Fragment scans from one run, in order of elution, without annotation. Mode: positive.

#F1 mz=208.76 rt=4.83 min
质荷比          相对强度
97.8853      0.04
109.1077     0.05
115.0793     0.04
121.9495     0.04
123.9456     0.06
131.0505     0.03
135.0443     0.04
137.8331     0.05
139.1474     0.03
139.8373     0.03
147.0576     0.05
148.0586     0.08
149.1335     0.13
150.0481     0.12
151.0576     0.04
152.0090     0.05
153.0953     0.05
162.0800     0.15
163.0620     0.16
164.1053     0.19
165.0881     0.12
166.1139     0.14
167.0407     0.19
175.8894     0.07
177.0656     0.05
177.9319     0.04
178.9465     0.04
180.0054     0.22
181.0037     0.17
185.9022     0.03
190.0107     0.91
190.9818     1.00
192.0105     0.14
193.0113     0.05
200.0149     0.05

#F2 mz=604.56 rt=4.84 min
质荷比          相对强度
364.0596     0.03
501.3628     0.03
514.3347     0.04
519.0688     0.04
532.2742     0.05
541.0535     0.08
542.0146     0.08
543.1562     0.13
544.0959     0.04
550.7512     0.07
556.1788     0.04
559.1897     0.06
559.9264     0.09
560.4772     0.05
561.4312     0.09
567.6703     0.10
568.3672     0.06
569.0404     0.19
576.1934     0.05
585.6005     0.07
586.1373     1.00
587.0248     0.93
588.3870     0.04

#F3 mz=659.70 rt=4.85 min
质荷比          相对强度
319.3006     0.03
377.9895     0.04
449.1532     0.04
485.9524     0.08
487.0668     0.06
505.0536     0.03
540.4391     0.06
543.4152     0.05
552.4012     0.03
561.2899     0.04
562.3251     0.03
569.0574     0.04
572.2615     0.08
578.0541     0.06
579.0394     0.07
580.2198     0.04
582.2086     0.03
595.5011     0.11
597.2593     0.13
598.2633     0.06
600.1713     0.05
604.7502     0.03
613.2797     0.05
615.1763     0.13
616.2416     0.11
617.5106     0.05
623.0178     0.14
624.2149     0.11
624.7195     0.08
626.1017     0.05
628.0094     0.04
637.2612     0.03
641.1235     1.00
642.0099     0.52
643.0016     0.10

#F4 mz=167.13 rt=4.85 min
质荷比          相对强度
107.0433     0.05
110.9616     1.00
120.9232     0.04
122.9763     0.07
124.0608     0.06
124.9708     0.45
125.8603     0.14
135.1021     0.04
139.0373     0.14
140.1275     0.18
148.9724     0.46
150.0148     0.21

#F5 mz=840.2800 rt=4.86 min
质荷比          相对强度
302.0871     0.09
330.1293     0.11
367.0308     0.07
396.4208     0.09
401.0875     0.11
454.9772     0.08
481.1352     0.07
489.2109     0.17
492.3473     0.07
501.9982     0.26
532.0799     0.19
541.0381     0.13
634.0687     0.07
634.7227     0.07
635.3483     0.11
640.1776     0.12
644.1310     0.13
651.3092     0.24
689.0675     0.09
693.7318     0.07
713.2181     0.08
751.3111     0.08
752.4707     0.13
759.9811     0.08
760.6964     0.07
777.5184     0.12
778.1154     0.17
786.2791     0.07
793.2189     0.09
796.5159     0.17
797.0956     0.10
821.2465     0.10
821.9687     1.00
822.8873     0.08
823.5945     0.10
840.2830     0.06

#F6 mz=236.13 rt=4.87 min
质荷比          相对强度
136.0763     0.04
164.1884     0.03
176.0630     0.11
179.1832     0.04
180.0021     0.06
190.0708     0.14
191.0161     0.07
192.0673     0.14
193.0582     0.04
194.0189     0.06
200.1992     0.06
204.1396     0.04
208.1038     0.13
218.0613     1.00
219.0243     0.15

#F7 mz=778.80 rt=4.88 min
质荷比          相对强度
241.0034     0.09
378.1559     0.11
390.1841     0.21
394.0619     0.12
407.2155     0.12
409.2646     0.09
417.2223     0.18
439.4407     0.08
464.1496     0.09
475.2500     0.16
476.0765     0.09
483.9468     0.09
525.2057     0.21
535.0668     0.10
568.0131     0.10
583.1984     0.10
600.5181     0.29
663.3998     0.11
676.4970     0.09
677.3505     0.15
698.1631     0.34
714.0565     0.09
715.1148     0.16
717.2971     0.14
720.8666     0.08
724.8030     0.10
726.2175     0.16
733.2961     0.14
734.2521     0.24
735.1354     0.11
736.1644     0.09
742.0945     0.36
743.2362     0.10
749.2607     0.12
760.0781     1.00
761.1322     1.00

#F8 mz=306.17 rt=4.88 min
质荷比          相对强度
96.0010      0.04
202.0679     0.04
204.1636     0.03
206.0939     0.04
212.0966     0.04
219.0106     0.04
220.1306     0.06
228.1176     0.05
232.2333     0.04
233.1314     0.03
234.1868     0.04
235.2287     0.04
242.2488     0.07
244.2112     0.04
245.1582     0.05
246.1462     0.08
247.1285     0.06
248.0195     0.03
256.1599     0.04
260.0794     0.20
261.0984     0.11
262.1108     0.19
263.0518     0.03
263.9037     0.05
270.0699     0.10
270.9644     0.11
274.1823     0.31
275.1125     0.03
277.1859     0.06
278.1751     0.12
287.1220     0.10
288.1544     1.00
289.0541     0.41
290.1999     0.03

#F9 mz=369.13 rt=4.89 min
质荷比          相对强度
268.2789     0.03
305.2038     0.04
307.0458     0.07
308.1163     0.05
308.9739     0.05
310.1521     0.04
323.0826     0.14
324.1003     0.12
325.1427     0.10
332.3241     0.03
333.0419     0.19
334.1117     0.04
337.2030     0.04
350.1431     0.23
351.0858     1.00
351.9805     0.22

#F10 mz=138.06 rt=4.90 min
质荷比          相对强度
67.0017      0.04
68.0732      0.06
68.9535      0.07
78.9588      0.03
82.0263      0.28
83.9656      0.09
92.9078      0.13
94.9768      0.23
97.0148      0.19
101.9234     0.06
104.0749     0.07
108.9060     0.06
110.0217     1.00
111.0103     0.47
120.0504     0.72
120.8419     0.80

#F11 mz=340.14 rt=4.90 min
质荷比          相对强度
260.1264     0.03
276.1207     0.07
278.0914     0.08
280.0983     0.07
294.1440     0.13
295.2251     0.04
296.1385     0.08
298.2234     0.03
304.1527     0.12
305.0859     0.06
312.0691     0.05
322.0940     1.00
323.0150     0.27

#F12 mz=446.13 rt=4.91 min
质荷比          相对强度
375.0586     0.05
382.1360     0.06
382.9641     0.04
384.1667     0.07
393.0308     0.06
400.1357     0.08
401.1875     0.07
402.2188     0.10
403.1928     0.05
409.2214     0.04
410.0374     0.18
410.9688     0.33
427.1531     0.17
428.0875     1.00
428.9715     0.51

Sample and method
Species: Spheciospongia vesparium
Instrument: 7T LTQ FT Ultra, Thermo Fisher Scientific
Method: reverse phase LC, positive ESI, FT-ICR
Material: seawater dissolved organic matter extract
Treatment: inhalant reef water
Setting: near-shore hard bottom reef
Dataset: MetaboLights MTBLS281 - GNPS Sponge exhalent seawater contains a unique chemical profile of dissolved organic matter
Tags: Coral reef sea water
